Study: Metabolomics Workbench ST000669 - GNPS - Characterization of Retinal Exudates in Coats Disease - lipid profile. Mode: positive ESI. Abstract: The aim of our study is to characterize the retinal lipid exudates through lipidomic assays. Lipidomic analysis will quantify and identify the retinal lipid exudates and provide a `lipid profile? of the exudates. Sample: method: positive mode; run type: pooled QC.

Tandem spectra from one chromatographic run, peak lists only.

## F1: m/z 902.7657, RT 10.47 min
603.5267 100
602.5229 83
605.5411 63
604.5382 58
601.5159 41
885.7825 38
600.5068 14
629.5426 9
628.5389 7
578.5223 6
579.5261 6
867.7697 5
577.5147 4
599.5031 4
607.5566 4
606.5515 3
899.9241 3
576.5059 2
263.2369 2
265.2506 2
339.2901 2
340.2929 2
627.5364 2
264.2407 2
266.2565 1
575.4982 1
884.7811 1

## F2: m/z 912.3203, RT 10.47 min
912.3118 100
608.8606 21
609.8657 20
607.8527 17
610.8735 13
611.8793 10
894.8593 8
591.5336 7
612.8843 6
613.8886 3
603.5183 2
613.5162 2
895.7709 2
615.5411 2
606.8533 2
604.5336 1
264.2704 1
602.5197 1
625.5170 1
614.6298 1
627.5376 1
605.5428 1
639.5228 1
339.2856 1
601.5269 1
287.2369 1
599.5041 1
630.6154 1

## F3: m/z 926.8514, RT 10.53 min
627.5355 100
909.7900 74
577.5204 61
603.5369 59
653.5517 58
629.5507 34
605.5505 33
625.5196 27
601.5147 18
339.2907 9
315.2707 9
599.5056 8
891.7791 8
604.5402 7
579.5329 6
631.5684 5
313.2733 5
289.2535 4
626.5211 4
908.8799 4
297.2580 4
287.2380 3
265.2521 3
575.5024 3
578.5231 3
203.1804 3
341.3053 3
923.8442 3

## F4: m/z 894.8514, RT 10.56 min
894.8435 100
88.1122 25
577.5139 14
551.4995 9
578.5276 4
549.4769 2
859.7191 2
829.6737 2
891.9890 2
623.4988 1
264.2708 1
579.5260 1
59.0608 1
605.5420 1
597.4761 1
614.6380 1
102.1279 1
877.7465 1
239.2387 1
577.3827 1
552.5026 1
859.6855 1
575.5012 1

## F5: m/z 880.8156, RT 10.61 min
880.8135 100
580.5295 26
579.5253 24
606.5458 19
581.5327 18
607.5478 12
605.5401 12
578.5210 10
577.5136 5
604.5381 4
603.5281 3
863.7850 2
582.5399 2
583.5491 1
575.5059 1
576.5083 1
184.0730 1
265.2526 1
267.2609 1

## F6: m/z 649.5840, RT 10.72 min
649.5912 100
369.3518 24
361.3120 12
373.3099 7
333.2803 3
562.3915 3
375.3244 2
441.3767 2
243.2087 2
387.3253 2
427.3490 2
81.0696 2
229.1928 2
161.1315 2
189.1617 2
301.2865 2
287.2751 1
562.4161 1
347.2962 1
355.3430 1
552.4958 1
429.3678 1
327.3018 1
191.1850 1
203.1810 1
257.2271 1
175.1470 1
121.0994 1

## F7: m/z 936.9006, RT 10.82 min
936.8925 100
88.1137 20
102.1284 4
591.5689 1

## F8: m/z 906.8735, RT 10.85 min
607.5580 100
605.5442 84
606.5542 83
604.5381 55
633.5779 19
577.5184 18
603.5349 18
609.5736 8
608.5704 7
889.8118 6
632.5700 6
578.5213 5
579.5259 5
631.5628 2
576.5070 2
265.2527 2

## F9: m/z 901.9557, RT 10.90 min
602.5292 100
601.5186 59
604.5406 48
603.5447 29
884.7875 22
628.5392 10
627.5224 9
600.5154 9
603.5182 8
580.5568 8
604.4989 5
866.7676 4
814.6230 4
786.5992 3
602.6229 3
263.2363 3
604.6063 3
602.5709 3
578.5319 3
184.0710 3
252.2662 3
884.8423 2
884.8885 2
871.7922 2
338.2670 2
599.4827 2
265.2571 2
191.1743 2

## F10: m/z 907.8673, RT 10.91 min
607.5579 100
606.5493 91
608.5624 90
605.5433 67
604.5391 26
578.5267 26
634.5822 21
633.5801 13
577.5209 13
579.5188 8
59.0622 7
610.5757 5
603.5302 5
580.5356 5
890.8160 4
632.5792 3

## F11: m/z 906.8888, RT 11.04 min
605.5500 100
607.5658 64
633.5831 19
577.5203 15
579.5341 4
606.5554 2
889.8221 2
604.5391 2
549.4890 1
265.2526 1
551.5056 1

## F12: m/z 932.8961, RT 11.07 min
633.5801 100
603.5329 58
659.5966 38
631.5622 38
635.5937 34
575.5040 28
605.5490 21
577.5204 10
915.8361 5
661.6135 4
547.4703 2
263.2336 1
687.6367 1

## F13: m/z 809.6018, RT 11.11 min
749.5718 100
809.5904 71
369.3536 58
381.2343 22
321.2154 14
767.5654 11
750.5229 9
370.3542 9
184.0756 8
749.5064 4
339.2184 4
175.1438 4
750.5810 3
273.2541 2
259.2375 2
147.1187 2
149.1315 2
243.2138 1
403.2113 1
161.1350 1

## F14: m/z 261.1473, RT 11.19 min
98.9768 100
140.0015 51
160.0333 49
201.0679 35
158.9933 28
141.0072 27
159.9999 25
142.0348 22
99.9796 20
242.9711 12
201.0159 11
159.0048 9
157.0257 6
201.0244 4
54.9854 2

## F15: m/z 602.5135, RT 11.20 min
602.5224 100
88.1124 62
212.1259 4
102.1262 2

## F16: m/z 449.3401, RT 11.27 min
449.3347 100
59.0629 92
59.0858 5
102.1291 2

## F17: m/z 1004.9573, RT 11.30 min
1004.9464 100
88.1130 15
939.8345 8
939.7821 1
102.1263 1
59.0674 1
59.0626 1

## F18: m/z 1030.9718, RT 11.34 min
1030.9707 100
88.1132 12
953.5706 3
603.5334 3
661.6129 2
663.6146 2
935.5723 2
661.5758 2
687.6212 2
1027.6476 2
661.6307 2
1012.9995 1
575.4819 1
935.5405 1
644.6364 1
996.0218 1
995.6578 1
965.6126 1
953.5844 1
659.5925 1

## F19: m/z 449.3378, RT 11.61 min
449.3418 100
59.0626 96
102.1294 4
405.0341 2
389.0304 2
328.9968 1
59.0874 1
320.9344 1
300.9615 1

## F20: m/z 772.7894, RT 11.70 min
772.7882 100
755.7618 75
475.5238 43
184.0731 12
492.5510 5
298.2734 4
279.2276 4
643.6285 4
125.1313 4
657.6642 3
111.1169 2
517.5038 2
571.6169 2
571.5912 2
153.1629 2
97.1014 2
139.1496 2
545.5310 2
489.4734 2
195.2146 2
755.6999 2
361.3733 2
473.5131 2
544.7231 2
181.1949 2
167.1787 2
531.5124 1
643.6533 1

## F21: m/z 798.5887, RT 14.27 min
391.2841 100
798.5959 32
149.0229 23
279.1591 10
167.0335 7
261.1499 4
408.3113 4
184.0733 3
113.1322 3
738.4109 2

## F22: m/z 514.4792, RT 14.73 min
88.1125 100
514.4816 76
497.2127 10
479.3536 5
479.4410 5
102.1274 3
281.1206 3
497.2286 3
219.0770 3
263.0586 2
116.1437 2
59.0619 2

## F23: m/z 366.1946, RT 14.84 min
279.0928 100
88.1128 71
366.1995 16
201.0458 12
349.2969 7
261.9950 6
263.0161 5
331.2610 4
220.9710 3
149.0227 2
102.1286 1
305.9544 1

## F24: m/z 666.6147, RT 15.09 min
369.3521 100
649.3057 46
666.6055 41
649.5432 7
605.2854 5
155.0690 4
631.5372 4
217.1074 3
135.1176 2
389.1783 2
147.1152 2
161.1311 2
175.1468 1
631.5004 1
433.1990 1

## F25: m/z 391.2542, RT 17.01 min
149.0233 100
167.0337 13
279.1592 6
71.0867 3
113.1326 2
57.0718 2
261.1483 2
121.0283 2

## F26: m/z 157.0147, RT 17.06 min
98.9753 100
97.9910 75
139.0787 44
81.9617 18
138.9548 17
56.9663 14
54.9869 14
97.0680 11
128.0628 10
71.9522 7
142.0766 7
91.0529 5
55.0529 4

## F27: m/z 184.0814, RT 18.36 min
82.9984 100
101.0081 99
124.0243 74
143.0554 65
143.0179 26
142.0322 23
161.0664 15
111.0046 14
119.0180 13
125.1069 12
161.0280 6
166.1290 5
125.0234 5
59.0629 4
83.9992 4
166.1163 4
96.0811 3
167.0697 3
124.0766 3
55.0550 2
167.1168 2
83.0225 2
84.0821 2
123.0944 2
123.1210 2
126.0920 2
155.1205 2
149.0947 2
